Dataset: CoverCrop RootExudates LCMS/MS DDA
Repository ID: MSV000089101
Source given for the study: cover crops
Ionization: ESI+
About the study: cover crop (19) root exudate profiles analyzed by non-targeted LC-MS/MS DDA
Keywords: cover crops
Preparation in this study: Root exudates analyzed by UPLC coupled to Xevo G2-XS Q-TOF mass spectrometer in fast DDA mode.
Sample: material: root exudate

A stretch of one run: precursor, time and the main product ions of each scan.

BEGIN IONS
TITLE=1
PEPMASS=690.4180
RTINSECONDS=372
690.4176 24
682.9910 8
673.4047 5
659.7109 5
655.4039 15
655.3904 5
654.2357 4
630.1732 5
600.2203 4
541.8840 4
523.3183 7
494.1446 4
480.2842 6
479.2695 4
435.2669 4
434.0918 6
402.1578 4
394.7094 4
391.2034 5
388.1752 5
370.6955 6
353.0941 5
347.2095 15
304.1882 8
303.1844 24
303.1703 4
259.1567 28
231.1499 7
229.1701 5
222.1296 4
216.1314 10
215.1304 100
134.0886 4
133.0888 16
133.0812 7
121.0993 7
END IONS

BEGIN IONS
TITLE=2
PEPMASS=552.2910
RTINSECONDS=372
535.2723 88
517.2772 48
512.2372 48
502.5791 65
495.1438 78
481.3311 49
480.3349 52
478.8454 100
460.9635 54
446.4984 52
434.1636 58
419.1570 72
404.2867 62
397.3248 48
366.1364 52
354.1146 46
347.0583 58
345.2169 45
344.2256 95
341.2427 76
323.2491 48
300.1493 45
296.2509 77
267.1306 80
230.1230 57
207.0687 85
187.1181 60
151.0434 77
137.0722 52
122.0248 46
120.0829 54
117.0779 68
114.0938 76
114.0876 92
112.1190 86
END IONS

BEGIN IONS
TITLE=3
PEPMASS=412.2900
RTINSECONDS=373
397.3168 6
396.0882 8
395.0862 32
395.0758 100
395.0526 5
394.3153 5
378.3161 4
371.1162 6
370.6649 10
369.8056 4
367.0833 5
343.3030 5
340.2834 5
326.2856 11
322.2084 9
298.1901 7
294.2159 9
266.2235 6
266.2119 5
262.0897 5
230.1096 4
228.1593 6
213.2015 7
209.1651 4
200.1831 5
190.1471 4
190.0984 7
175.1134 6
167.1063 5
166.1264 6
165.0634 4
149.0252 4
138.1274 6
126.0576 4
114.0907 51
105.0729 6
END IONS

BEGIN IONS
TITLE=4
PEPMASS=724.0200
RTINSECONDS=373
716.0400 17
716.0076 14
715.9821 17
715.5660 31
715.5245 100
715.5056 33
715.0300 53
706.3200 13
664.2185 30
658.9783 28
658.4815 13
652.4995 13
651.5067 22
617.1577 17
612.3896 15
608.7291 17
595.4437 20
593.4322 19
576.4566 21
576.2291 35
552.6819 15
538.4125 13
514.1956 28
473.1500 16
453.3650 17
435.3481 17
389.6963 16
384.9574 15
366.1500 17
341.2449 21
311.0639 18
264.1993 13
228.1678 31
228.1537 13
196.1770 12
191.1857 21
END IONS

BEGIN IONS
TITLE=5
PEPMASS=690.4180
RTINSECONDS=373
660.7332 17
656.3979 19
655.3984 34
647.7438 15
646.3993 17
636.4443 17
626.2238 30
621.5105 18
595.4112 17
586.2993 17
581.0451 17
556.9183 19
548.1445 15
534.3375 24
527.3929 15
518.2664 24
481.1507 18
436.2618 18
435.2648 29
377.2162 15
365.1200 19
353.7532 21
348.2064 15
347.2067 21
347.1946 17
329.1871 16
303.1824 39
285.1764 23
265.1604 26
260.1538 27
259.1539 87
223.1825 16
221.1452 27
215.1380 61
215.1281 100
179.0872 16
END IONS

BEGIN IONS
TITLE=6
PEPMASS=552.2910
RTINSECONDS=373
519.1680 47
507.0725 70
494.2816 54
479.6779 59
468.2853 73
448.2776 60
425.3513 61
414.2138 50
400.1783 50
398.2736 63
352.8788 67
342.2318 47
341.2556 79
331.2071 84
329.1298 86
324.7634 63
321.1237 54
321.0526 70
285.0809 70
279.2004 46
279.0753 53
273.0805 71
268.2103 100
247.1027 47
225.1551 61
214.1529 67
168.2128 49
133.0927 63
END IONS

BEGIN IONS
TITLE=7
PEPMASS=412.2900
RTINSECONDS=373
397.3070 10
395.0943 19
395.0798 44
394.2622 6
379.2981 11
377.0828 9
341.2355 6
339.2849 6
330.1982 7
302.7469 6
297.0443 6
283.2424 6
279.2128 5
270.0796 7
266.2214 6
266.2117 6
258.1292 11
241.0821 7
238.1180 7
228.1594 6
213.2094 13
196.1706 15
179.1039 6
178.0929 5
165.1046 6
165.0596 6
161.1025 6
155.1296 9
153.0597 8
149.0271 8
136.0535 6
120.0707 6
118.0926 5
114.0935 100
100.1100 6
97.0667 7
END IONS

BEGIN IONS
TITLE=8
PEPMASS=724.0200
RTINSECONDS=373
724.0303 100
716.0210 3
715.5372 11
715.5109 8
715.0517 4
715.0219 4
713.0231 2
707.3824 5
665.3794 6
660.3481 2
652.4968 3
652.0052 3
651.9893 6
651.4896 3
648.3300 2
644.5029 2
642.9966 3
595.4492 3
594.9568 5
566.9232 5
548.4162 3
544.0834 3
522.4153 3
510.3768 2
453.8530 3
444.3027 2
381.1469 4
380.1907 2
355.2389 4
323.0940 3
290.1712 4
252.1597 2
242.1421 3
114.0900 3
113.1287 5
98.0593 3
END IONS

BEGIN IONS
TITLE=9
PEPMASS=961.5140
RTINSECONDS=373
956.6707 4
874.4609 3
816.4423 4
815.4509 12
725.7856 4
654.4126 5
653.3878 3
636.3900 4
635.3929 8
635.3661 8
623.4312 5
617.3767 4
600.3804 6
600.3613 3
599.3602 19
581.3546 4
477.3583 8
460.3650 9
460.3405 6
459.3492 32
442.3568 4
442.3391 15
441.3393 100
423.3320 18
413.3381 3
409.2024 5
305.0894 3
255.0973 3
251.1644 6
233.1594 7
233.1507 4
207.1715 4
191.1771 11
164.1571 7
147.0662 3
61.0314 4
END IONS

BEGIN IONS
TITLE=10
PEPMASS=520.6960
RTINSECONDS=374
503.4186 22
502.2625 12
471.1266 15
462.3622 11
439.3620 25
434.1723 12
430.2896 17
424.3505 11
416.3192 12
397.3121 12
345.2137 11
343.1805 13
341.2591 11
331.7560 19
331.7405 11
326.2751 11
324.7573 11
299.2443 11
285.2529 14
276.7355 30
268.2136 17
266.2348 16
228.1717 14
228.1573 16
220.1881 11
213.2010 12
210.1529 40
209.1656 16
204.1281 26
200.1771 13
196.1356 14
138.0374 10
128.0704 18
114.0923 100
100.1157 15
END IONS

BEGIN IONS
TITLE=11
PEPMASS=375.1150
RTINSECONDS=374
357.1812 22
339.2416 32
330.1377 50
315.1532 13
284.0776 33
277.2175 17
275.1028 38
275.0593 15
267.0405 14
260.0528 25
259.1025 14
253.1667 13
246.0384 22
241.0781 21
233.1300 13
232.0363 14
227.1705 14
213.1972 18
212.1243 14
201.0963 24
197.0544 24
197.0430 100
188.0777 20
185.1142 24
174.0963 15
172.9437 16
161.1428 14
155.1365 17
129.0551 18
126.1305 18
124.0827 14
114.1003 21
112.0390 13
91.0550 55
86.0605 17
65.0362 12
END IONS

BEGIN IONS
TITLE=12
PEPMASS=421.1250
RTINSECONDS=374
403.1857 10
381.1462 34
381.1313 99
375.1787 11
339.1621 26
335.2897 16
332.2321 9
305.0969 13
266.1181 12
253.0817 10
216.0936 18
215.1766 10
215.1042 20
215.0927 85
213.1643 15
209.0519 12
207.0650 10
189.0654 12
187.0983 10
175.1499 20
173.1366 14
161.1007 18
161.0626 15
159.1183 13
157.0572 40
157.0500 100
149.0243 17
139.0447 9
129.0524 21
121.0984 17
114.0926 11
112.1135 18
99.0149 11
99.0075 13
87.0446 51
87.0089 9
END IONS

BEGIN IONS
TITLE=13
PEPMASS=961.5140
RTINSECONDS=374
961.5092 7
954.5286 9
952.9136 5
947.1635 7
816.4351 6
815.4323 16
796.7916 6
688.2466 4
653.4011 11
636.3832 5
635.3826 5
624.4146 3
618.3749 4
617.3698 8
599.3554 7
580.1495 4
477.3572 6
461.3650 6
460.3760 6
460.3612 8
460.3414 3
459.3624 20
459.3442 34
442.3466 27
441.3386 100
424.3341 5
423.3285 11
401.2191 5
361.8007 4
207.1835 4
191.1882 15
191.1771 11
189.1669 3
147.0758 7
147.0641 9
85.0360 3
END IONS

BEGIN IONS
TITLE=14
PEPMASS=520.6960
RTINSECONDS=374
503.9070 11
500.2257 11
484.3865 14
473.3730 19
449.1938 14
447.3596 14
439.3742 29
434.3416 11
387.8010 23
386.6626 16
385.3466 11
381.2961 13
347.2385 13
336.2734 19
333.2558 13
323.2346 36
285.2512 17
276.7347 30
268.2297 15
268.2147 61
231.8742 15
229.1636 20
228.1668 15
228.1531 17
227.1699 11
220.1871 13
210.1600 17
209.1728 40
196.1709 29
183.1148 12
135.1156 12
114.0976 25
114.0899 100
END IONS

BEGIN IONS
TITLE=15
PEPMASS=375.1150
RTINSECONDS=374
357.2598 8
357.2240 7
339.2101 14
330.1457 50
330.1316 100
315.1188 16
300.1415 8
297.0930 6
293.1948 14
288.0862 10
285.1792 7
275.1861 7
275.1694 8
274.0827 7
260.0594 8
260.0511 9
256.1067 9
248.0589 9
246.0507 28
246.0362 16
245.0332 8
234.0484 8
233.2076 8
233.0336 10
224.0620 7
220.1825 17
217.0913 11
214.1306 8
201.0918 10
197.0452 32
197.0358 10
184.1678 12
165.0987 8
148.1229 8
121.0708 7
114.0949 11
END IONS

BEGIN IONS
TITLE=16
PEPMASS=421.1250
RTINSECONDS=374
381.1390 15
381.1243 8
379.3075 9
363.3072 8
339.2153 10
339.1779 20
305.1666 8
305.1034 13
296.1649 15
275.1516 10
269.1361 9
265.1102 14
261.2001 11
256.2141 9
239.1822 9
231.2168 9
224.0834 8
216.0902 9
215.0942 100
215.0845 30
207.0656 14
195.0973 8
191.1823 9
175.1562 9
173.1355 13
158.0534 8
157.0858 9
157.0505 87
149.0249 16
145.1048 10
129.0535 25
123.1188 10
119.0860 14
95.0853 8
87.0469 13
87.0414 13
END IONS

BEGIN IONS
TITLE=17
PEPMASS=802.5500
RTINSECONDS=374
802.5528 100
739.0478 1
722.5970 1
705.5264 1
684.9193 1
621.3209 1
571.2754 1
547.2632 1
398.1917 1
394.0739 1
207.1107 1
END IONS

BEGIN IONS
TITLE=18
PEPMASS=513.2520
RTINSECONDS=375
495.2047 94
473.3506 59
468.1071 62
463.2231 62
456.2809 52
433.2033 52
429.3072 57
425.9953 68
415.1292 52
378.2407 92
367.2292 68
357.2472 59
354.2886 57
334.1534 57
328.2569 100
328.1079 76
325.1752 88
309.6627 69
305.2179 52
279.0311 55
271.1191 59
261.1374 62
255.0858 50
249.1671 52
243.0921 52
227.1309 55
195.1181 74
186.1094 97
171.1161 55
147.0493 69
121.1088 61
END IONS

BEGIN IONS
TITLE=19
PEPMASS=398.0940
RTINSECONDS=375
383.1073 39
381.2694 44
381.2312 56
357.1777 60
350.6702 31
346.6932 43
341.1327 28
338.2691 28
333.1349 41
304.1777 68
300.1649 40
298.2463 33
281.1952 29
281.1534 27
279.2017 32
269.1123 30
251.2261 46
236.2006 28
235.1738 33
227.1311 30
218.0848 69
216.1189 29
211.1637 39
210.9991 30
203.0556 71
196.1715 43
166.1322 36
135.0803 80
125.0677 30
114.0946 100
114.0871 30
109.0668 34
99.0706 34
91.0546 53
82.9861 32
71.0723 28
END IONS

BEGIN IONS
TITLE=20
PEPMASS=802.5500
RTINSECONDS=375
802.5532 100
794.3403 1
780.5552 1
742.6895 1
741.6895 1
560.2817 1
557.1365 1
512.6104 1
456.1663 1
436.7000 1
172.0702 1
END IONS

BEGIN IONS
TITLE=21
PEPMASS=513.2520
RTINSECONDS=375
495.3119 39
486.2906 54
439.1681 66
432.1470 39
406.8033 49
401.1013 52
389.8141 40
387.1604 53
380.1576 57
356.2148 41
339.1621 39
325.7263 77
319.7578 91
312.9891 77
294.1929 40
283.2465 43
282.2249 50
280.1993 74
274.1377 56
264.2027 100
255.1017 74
205.1310 41
177.1116 41
143.0878 51
115.0879 51
111.0509 41
105.0456 57
END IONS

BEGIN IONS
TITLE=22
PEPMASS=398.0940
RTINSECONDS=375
383.1079 53
383.0961 36
380.0853 40
360.3187 100
357.1461 41
357.1052 41
353.2134 100
334.2821 42
322.2464 38
317.1955 40
317.1832 26
311.8371 29
310.1774 35
281.1049 26
279.2161 48
274.1047 31
267.1212 51
256.1125 34
254.1185 54
253.1705 31
252.1803 31
236.2021 34
226.1272 27
220.0596 28
217.1720 28
192.1475 30
187.1118 58
185.1063 28
179.0818 28
149.0256 50
133.1042 38
129.0790 39
114.0928 44
111.0455 63
100.1217 59
100.1110 42
END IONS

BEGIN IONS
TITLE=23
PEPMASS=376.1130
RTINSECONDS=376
331.1375 10
330.1560 6
330.1346 100
316.3572 4
315.1122 16
288.0976 5
260.0555 14
248.0594 9
247.0635 3
247.0416 3
246.0526 4
246.0415 17
233.0360 3
222.0467 3
END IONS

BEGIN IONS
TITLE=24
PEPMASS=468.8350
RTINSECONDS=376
452.3743 10
452.0714 10
451.3082 9
397.3086 34
396.3354 20
381.7956 8
377.3288 9
311.7437 8
304.7565 9
303.7365 10
298.2248 13
296.2569 20
290.2693 9
267.2149 15
266.2303 8
265.1226 10
247.1404 8
228.1732 22
227.0401 10
226.2031 11
215.0917 12
210.1433 9
207.0767 9
196.1787 17
196.1676 11
182.1562 10
177.1288 8
171.1254 13
153.0636 8
135.0863 13
115.0933 9
114.1023 32
114.0914 100
107.0871 11
98.1049 9
96.0786 10
END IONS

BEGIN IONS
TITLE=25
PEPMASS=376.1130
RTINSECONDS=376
331.1500 7
331.1355 13
330.1365 100
315.1148 7
298.1015 4
288.0891 5
261.0628 6
260.0671 4
260.0580 16
248.0585 10
246.0456 17
246.0310 5
233.0735 4
222.0524 6
222.0425 6
165.0772 5
92.0574 6
END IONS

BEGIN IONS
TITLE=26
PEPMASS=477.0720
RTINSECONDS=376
460.3643 66
460.1627 48
448.3205 70
437.1045 53
433.3524 70
407.2470 42
397.2357 40
396.1725 60
395.0858 45
391.0507 42
382.1634 51
365.2570 39
346.0363 53
333.2209 57
322.2449 53
315.1413 51
311.1058 87
306.1967 74
303.1032 40
283.2458 52
280.0845 56
279.1488 38
264.1033 43
247.1761 48
209.1732 100
197.1848 42
192.0109 47
163.1506 39
154.0553 47
151.0787 56
147.0506 68
133.0925 47
126.0927 38
123.0775 43
114.0948 58
100.1102 53
END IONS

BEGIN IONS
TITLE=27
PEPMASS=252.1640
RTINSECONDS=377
237.1545 9
237.1464 4
236.1428 5
224.1392 5
223.1342 9
222.1315 15
210.1312 9
210.1185 3
209.1230 10
208.1130 13
196.1090 4
194.0984 4
182.0981 9
152.1133 19
152.1038 9
135.0819 5
125.1190 4
125.0983 29
124.1124 100
111.0822 4
108.0860 3
107.0865 45
105.0695 5
100.1123 12
98.0961 3
97.1021 13
93.0750 3
91.0571 6
83.0953 3
83.0866 24
82.0669 7
79.0559 31
67.0534 5
55.0543 5
END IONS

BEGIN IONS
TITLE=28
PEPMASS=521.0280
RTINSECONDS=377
504.2449 49
503.2281 37
481.2664 25
478.2582 20
474.3421 20
446.8654 29
430.3142 24
422.1595 20
417.1778 21
415.1944 20
408.2178 29
406.2095 26
403.2980 22
376.2834 22
366.2617 23
360.2760 20
332.2598 21
324.7582 54
322.2652 21
310.2360 20
304.6934 34
284.2071 32
276.7177 23
275.7129 30
275.2307 39
275.1664 21
268.7248 20
248.2314 22
229.0589 49
228.1554 27
210.1473 20
161.0642 20
142.0489 23
114.0944 100
109.0359 33
100.1062 21
END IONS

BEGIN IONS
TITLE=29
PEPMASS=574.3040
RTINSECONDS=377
566.4003 39
556.3916 63
546.3826 39
533.7601 40
533.3412 64
519.4254 49
512.8727 84
506.7329 64
504.2512 37
501.2849 40
481.2703 59
466.0786 100
462.0623 37
461.1959 40
459.7167 37
457.2980 89
444.9468 40
440.2273 47
426.2643 66
390.3243 43
389.8086 55
370.1253 45
361.3058 47
357.1784 41
307.1731 42
271.1751 45
254.2094 41
248.1212 39
228.1695 49
207.0755 49
186.0563 70
100.0809 42
END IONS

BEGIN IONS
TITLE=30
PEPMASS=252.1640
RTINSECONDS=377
237.1532 6
236.1421 4
224.1520 3
224.1412 4
223.1360 16
222.1324 13
210.1315 5
210.1202 3
209.1216 9
208.1248 5
208.1131 17
196.1114 4
194.0921 3
182.0996 8
182.0927 4
152.1070 21
142.1184 4
135.0843 7
125.0995 22
125.0890 3
124.1133 100
107.0875 42
105.0818 4
105.0711 7
100.1139 11
98.0954 7
97.1040 14
91.0544 7
83.0932 7
83.0861 25
82.0641 11
81.0698 5
80.0583 3
79.0554 46
77.0420 5
55.0540 3
END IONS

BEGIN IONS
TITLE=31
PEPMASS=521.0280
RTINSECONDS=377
503.1538 26
502.4058 17
492.3832 18
486.1128 16
478.2745 23
472.2923 28
471.3456 26
456.4047 17
452.8046 22
450.3104 34
439.3258 18
435.0127 16
409.3391 17
408.2011 18
407.9229 27
406.2072 18
391.9965 44
390.2066 28
388.2772 21
355.1036 21
321.1268 17
304.2950 17
302.0365 17
282.2416 31
279.1055 16
270.1006 17
268.7159 25
268.2136 58
227.1817 17
212.1358 34
210.1459 32
184.0729 24
170.0529 17
166.1231 22
114.0905 100
100.1143 31
END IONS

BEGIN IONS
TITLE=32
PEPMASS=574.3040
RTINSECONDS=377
557.2338 94
555.2670 58
547.8637 73
539.2914 71
534.0922 48
509.7021 52
440.2586 47
439.2186 50
409.0776 69
404.1663 58
398.0909 100
397.1787 47
391.2813 50
378.3125 65
368.7886 66
359.7882 50
333.1309 52
301.0649 69
290.1072 100
261.1728 55
245.1902 55
218.1562 45
215.1542 48
189.0878 76
167.0632 48
157.1267 73
108.0841 63
END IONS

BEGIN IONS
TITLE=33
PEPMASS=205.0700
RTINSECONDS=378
203.0936 36
203.0834 92
202.0775 41
191.0822 15
190.0783 100
189.0852 6
189.0698 33
187.1118 4
179.0990 4
178.0805 16
178.0721 16
177.0720 7
176.0630 7
165.0684 10
165.0615 4
164.0620 7
151.0578 3
147.0783 3
131.0867 3
128.0642 13
127.0584 20
127.0478 18
126.0501 6
126.0390 3
124.0289 4
118.0731 4
115.0570 4
107.0855 3
96.0444 3
94.0475 5
79.0520 5
END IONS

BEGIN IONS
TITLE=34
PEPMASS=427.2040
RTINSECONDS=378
410.3003 25
409.2355 21
409.2188 54
400.0869 31
381.1646 21
370.1578 22
367.2331 25
367.1736 24
355.1130 20
353.1991 25
325.2338 23
322.1894 22
314.2494 23
314.2299 24
302.1048 35
295.7519 25
286.0063 22
271.2108 20
268.1035 32
267.1240 23
265.1199 45
257.1493 27
242.2137 98
241.1963 21
235.0620 25
227.1824 44
227.0632 27
210.1555 25
199.0227 30
195.1015 31
187.0707 24
168.1419 23
142.1284 100
142.1216 75
121.0675 20
112.1130 45
END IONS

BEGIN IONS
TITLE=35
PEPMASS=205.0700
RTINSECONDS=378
205.0672 8
203.0870 100
202.0792 19
202.0706 8
191.0821 12
191.0719 3
190.0914 12
190.0776 42
189.0714 30
179.0781 7
178.0921 9
178.0809 11
176.0622 7
165.0720 14
164.0629 20
163.0404 7
152.0702 6
149.0233 6
147.0783 5
146.0267 3
144.0867 3
144.0549 8
137.0296 4
127.0486 7
124.0404 7
122.0471 3
121.0280 4
120.0800 4
101.0349 7
END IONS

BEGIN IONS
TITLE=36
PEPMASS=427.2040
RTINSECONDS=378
410.3319 18
399.3188 36
391.2638 27
390.6537 19
387.2431 37
387.1717 24
385.0728 39
369.0020 29
345.1773 51
341.2488 19
338.1738 22
337.3823 19
330.0922 21
324.1650 20
314.2390 86
314.2287 50
312.1585 27
287.0662 21
281.8420 22
275.0992 28
265.1133 20
256.1789 33
245.0991 18
242.2087 84
241.0453 33
221.1719 22
215.1469 40
214.1425 21
211.0990 20
195.1058 55
185.0205 30
185.0066 28
177.1353 55
142.1209 100
121.1049 21
103.0621 19
END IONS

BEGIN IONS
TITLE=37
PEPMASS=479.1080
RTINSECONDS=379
255.0639 4
248.0644 5
247.0598 37
230.0566 10
229.0484 100
208.0731 4
208.0631 5
207.0671 86
171.0077 12
149.0249 41
END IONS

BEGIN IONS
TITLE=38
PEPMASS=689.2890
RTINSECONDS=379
680.5049 75
680.2459 57
673.2673 63
671.2905 100
668.9665 51
668.4628 63
652.3211 96
647.3514 60
646.7877 96
646.2512 49
632.4601 85
617.3817 59
591.2903 52
561.1605 62
517.4666 59
511.1736 62
452.1228 54
445.0459 51
431.2340 57
344.1227 77
265.1169 66
263.1889 83
135.0885 76
99.0409 62
END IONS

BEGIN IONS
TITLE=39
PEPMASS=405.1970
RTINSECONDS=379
388.3292 86
388.2131 51
388.1709 44
387.2141 95
387.1738 52
387.1250 80
365.0959 49
364.2180 46
359.1651 55
347.1351 49
344.2586 48
334.1455 45
321.1746 56
321.1594 80
320.1635 54
319.1861 64
304.1879 49
299.0847 44
298.0568 55
285.2287 49
270.0981 49
260.1422 51
255.0315 44
239.1280 58
226.1250 57
217.1290 75
215.1902 68
206.1606 64
191.1796 51
189.1309 54
169.0629 76
149.0258 89
147.0840 44
135.1291 48
121.0282 71
111.0849 100
END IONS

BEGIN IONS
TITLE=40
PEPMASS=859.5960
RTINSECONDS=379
859.5975 100
844.5404 1
843.4616 2
818.9847 1
810.3677 1
798.3273 1
797.4319 1
749.9363 1
744.2155 2
740.7025 1
727.2379 1
720.3268 1
706.3765 1
685.9984 1
664.8008 1
660.9529 1
643.3481 1
620.3177 1
608.1924 1
490.1635 1
477.4159 1
441.2342 1
382.0406 1
294.0830 1
255.1559 1
85.0690 1
END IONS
